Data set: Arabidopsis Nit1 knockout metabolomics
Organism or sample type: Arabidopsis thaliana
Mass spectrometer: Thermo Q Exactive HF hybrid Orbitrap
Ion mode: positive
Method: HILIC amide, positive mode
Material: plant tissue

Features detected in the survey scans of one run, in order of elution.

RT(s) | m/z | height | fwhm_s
128 | 130.050 | 2.7e6 | 5
128 | 145.050 | 2.6e6 | 5
128 | 149.096 | 1.6e6 | 5
128 | 127.039 | 1.4e6 | 6
128 | 167.107 | 1.3e6 | 5
129 | 136.062 | 6.1e6 | 2
129 | 180.087 | 5.6e6 | 5
129 | 165.128 | 5.4e6 | 5
129 | 387.202 | 5.1e6 | 6
129 | 188.128 | 3.2e6 | 48
129 | 425.158 | 3.1e6 | 5
129 | 323.053 | 2.8e6 | 5
129 | 107.086 | 2.7e6 | 5
129 | 123.044 | 2.3e6 | 5
129 | 85.029 | 2.2e6 | 5
129 | 147.117 | 2.0e6 | 6
129 | 131.162 | 2.0e6 | 1
129 | 432.259 | 1.3e6 | 6
129 | 409.183 | 1.1e6 | 5
129 | 90.055 | 8.9e5 | 8
129 | 330.155 | 9.6e5 | 4
130 | 155.154 | 5.5e6 | 3
130 | 307.079 | 1.7e6 | 4
130 | 163.060 | 1.1e6 | 5
130 | 170.118 | 6.6e6 | 48
130 | 195.062 | 5.3e6 | 3
130 | 409.163 | 3.9e6 | 3
130 | 178.036 | 2.6e6 | 4
130 | 437.121 | 2.1e6 | 4
130 | 149.133 | 1.8e6 | 6
130 | 135.081 | 1.5e6 | 6
130 | 123.081 | 1.5e6 | 6
130 | 121.101 | 1.3e6 | 6
130 | 438.094 | 1.2e6 | 3
130 | 142.123 | 8.9e5 | 10
130 | 74.523 | 3.7e6 | 3
130 | 404.156 | 3.4e6 | 8
130 | 74.524 | 2.3e6 | 3
130 | 310.132 | 2.0e6 | 6
130 | 256.984 | 2.0e6 | 3
130 | 416.265 | 1.5e6 | 5
130 | 360.019 | 1.5e6 | 3
130 | 393.189 | 1.4e6 | 3
130 | 421.147 | 1.3e6 | 4
130 | 280.139 | 1.1e6 | 5
130 | 425.085 | 9.8e5 | 9
130 | 362.017 | 9.2e5 | 2
130 | 668.296 | 8.8e5 | 3
131 | 103.956 | 1.8e6 | 7
131 | 121.966 | 1.2e6 | 7
132 | 102.055 | 2.4e6 | 1
133 | 137.096 | 5.2e6 | 2
133 | 250.094 | 9.3e5 | 4
133 | 359.170 | 6.3e6 | 4
133 | 366.213 | 3.2e6 | 8
133 | 197.117 | 1.3e6 | 4
133 | 350.218 | 9.3e5 | 8
133 | 376.197 | 8.9e5 | 7
134 | 274.129 | 2.0e6 | 5
134 | 95.049 | 1.2e6 | 5
135 | 282.155 | 4.6e6 | 6
135 | 385.186 | 1.4e6 | 6
135 | 268.139 | 1.3e6 | 5
135 | 319.150 | 1.1e6 | 5
135 | 187.133 | 1.0e6 | 5
135 | 269.102 | 1.0e6 | 4
135 | 197.092 | 1.0e6 | 4
137 | 173.071 | 3.8e6 | 6
137 | 91.054 | 2.7e6 | 2
137 | 387.129 | 1.0e6 | 6
137 | 206.066 | 1.0e6 | 10
138 | 189.076 | 1.1e6 | 4
139 | 431.393 | 5.9e6 | 4
139 | 91.054 | 4.1e6 | 3
139 | 418.208 | 3.1e6 | 5
139 | 309.074 | 2.0e6 | 5
139 | 253.107 | 1.2e6 | 4
139 | 371.125 | 9.2e5 | 7
139 | 127.050 | 8.2e6 | 4
139 | 146.064 | 6.8e6 | 30
139 | 225.149 | 5.4e6 | 5
139 | 223.133 | 3.6e6 | 7
139 | 97.029 | 2.4e6 | 7
139 | 184.061 | 1.8e6 | 7
139 | 239.128 | 1.7e6 | 5
139 | 186.076 | 1.3e6 | 6
139 | 157.097 | 1.1e6 | 13
139 | 243.098 | 1.0e6 | 4
139 | 146.060 | 9.8e5 | 7
140 | 130.159 | 6.6e6 | 7
140 | 205.123 | 1.3e6 | 5
140 | 234.043 | 1.0e6 | 5
140 | 103.058 | 5.3e6 | 2
141 | 116.144 | 1.7e6 | 3
142 | 362.145 | 2.8e6 | 6
142 | 183.065 | 2.3e6 | 7
142 | 283.121 | 1.7e6 | 4
142 | 121.068 | 1.6e6 | 4
142 | 188.092 | 1.6e6 | 10
142 | 170.081 | 1.5e6 | 4
142 | 207.178 | 1.4e6 | 2
142 | 321.077 | 1.0e6 | 4
142 | 207.077 | 9.2e5 | 6
143 | 310.165 | 3.4e6 | 3
143 | 122.097 | 1.3e6 | 20
144 | 403.362 | 6.2e6 | 4
144 | 195.062 | 1.4e6 | 9
144 | 254.160 | 1.5e6 | 5
146 | 109.101 | 3.6e6 | 4
146 | 266.160 | 1.8e6 | 4
147 | 310.024 | 4.2e6 | 7
147 | 118.065 | 3.5e6 | 4
147 | 257.102 | 3.2e6 | 8
147 | 328.067 | 2.6e6 | 9
147 | 116.071 | 2.6e6 | 6
147 | 388.201 | 2.2e6 | 4
147 | 147.044 | 1.6e6 | 6
147 | 316.139 | 1.5e6 | 5
147 | 464.213 | 1.3e6 | 8
147 | 109.043 | 1.2e6 | 6
147 | 127.112 | 1.0e6 | 9
147 | 457.111 | 9.3e5 | 4
147 | 149.137 | 1.9e6 | 3
147 | 119.053 | 1.7e6 | 1
147 | 145.123 | 1.1e6 | 9
148 | 375.330 | 6.6e6 | 4
148 | 88.076 | 3.6e6 | 5
148 | 254.139 | 9.3e5 | 3
149 | 100.076 | 7.7e6 | 2
149 | 164.074 | 3.4e6 | 3
149 | 144.138 | 1.7e6 | 4
150 | 298.186 | 6.9e6 | 5
150 | 109.101 | 3.5e6 | 6
150 | 281.160 | 3.1e6 | 5
150 | 120.045 | 2.7e6 | 6
150 | 155.070 | 1.9e6 | 7
150 | 138.055 | 1.6e6 | 6
150 | 148.047 | 1.3e6 | 3
150 | 122.097 | 1.1e6 | 8
150 | 166.058 | 1.0e6 | 4
151 | 271.166 | 4.9e6 | 17
151 | 302.160 | 3.9e6 | 6
151 | 101.060 | 3.4e6 | 3
151 | 116.071 | 3.4e6 | 5
151 | 221.117 | 2.0e6 | 5
151 | 136.062 | 2.0e6 | 4
151 | 128.071 | 1.6e6 | 9
151 | 369.191 | 1.1e6 | 6
151 | 161.045 | 1.0e6 | 20
151 | 156.066 | 9.4e5 | 4
152 | 144.982 | 7.3e6 | 26
152 | 145.050 | 2.4e6 | 7
152 | 123.044 | 1.2e6 | 7
152 | 113.023 | 3.7e6 | 4
152 | 275.076 | 2.9e6 | 4
152 | 403.361 | 1.6e6 | 2
152 | 313.032 | 1.5e6 | 5
152 | 226.152 | 1.5e6 | 8
152 | 112.039 | 1.4e6 | 9
152 | 163.060 | 1.2e6 | 5
152 | 323.053 | 9.5e5 | 6
152 | 130.050 | 8.0e6 | 17
152 | 285.097 | 3.7e6 | 6
152 | 178.134 | 1.0e6 | 2
153 | 85.029 | 2.1e6 | 6
153 | 183.138 | 1.3e6 | 8
153 | 342.213 | 1.1e6 | 6
153 | 203.158 | 1.0e6 | 2
153 | 165.128 | 2.6e6 | 8
153 | 189.128 | 1.8e6 | 8
153 | 147.117 | 1.0e6 | 8
154 | 123.081 | 1.2e6 | 8
154 | 197.067 | 1.1e6 | 6
154 | 149.096 | 9.5e5 | 8
154 | 100.878 | 9.6e5 | 3
155 | 146.118 | 5.6e6 | 2
155 | 192.066 | 3.7e6 | 6
155 | 234.134 | 1.6e6 | 7
155 | 107.086 | 1.4e6 | 8
155 | 103.401 | 9.1e5 | 2
155 | 127.050 | 3.9e6 | 8
155 | 425.158 | 1.2e6 | 7
155 | 375.330 | 2.1e6 | 2
156 | 139.123 | 1.1e6 | 3
157 | 130.050 | 7.7e6 | 18
157 | 191.143 | 7.0e6 | 5
157 | 381.114 | 6.9e6 | 19
157 | 242.087 | 6.8e6 | 36
157 | 146.064 | 6.0e6 | 13
157 | 237.112 | 5.9e6 | 6
157 | 346.077 | 5.4e6 | 19
157 | 371.207 | 5.4e6 | 5
157 | 209.154 | 5.4e6 | 5
157 | 133.101 | 4.8e6 | 4
157 | 116.071 | 3.9e6 | 8
157 | 196.064 | 3.0e6 | 38
157 | 359.171 | 3.0e6 | 5
157 | 137.096 | 2.8e6 | 4
157 | 189.040 | 2.5e6 | 36
157 | 207.077 | 2.2e6 | 5
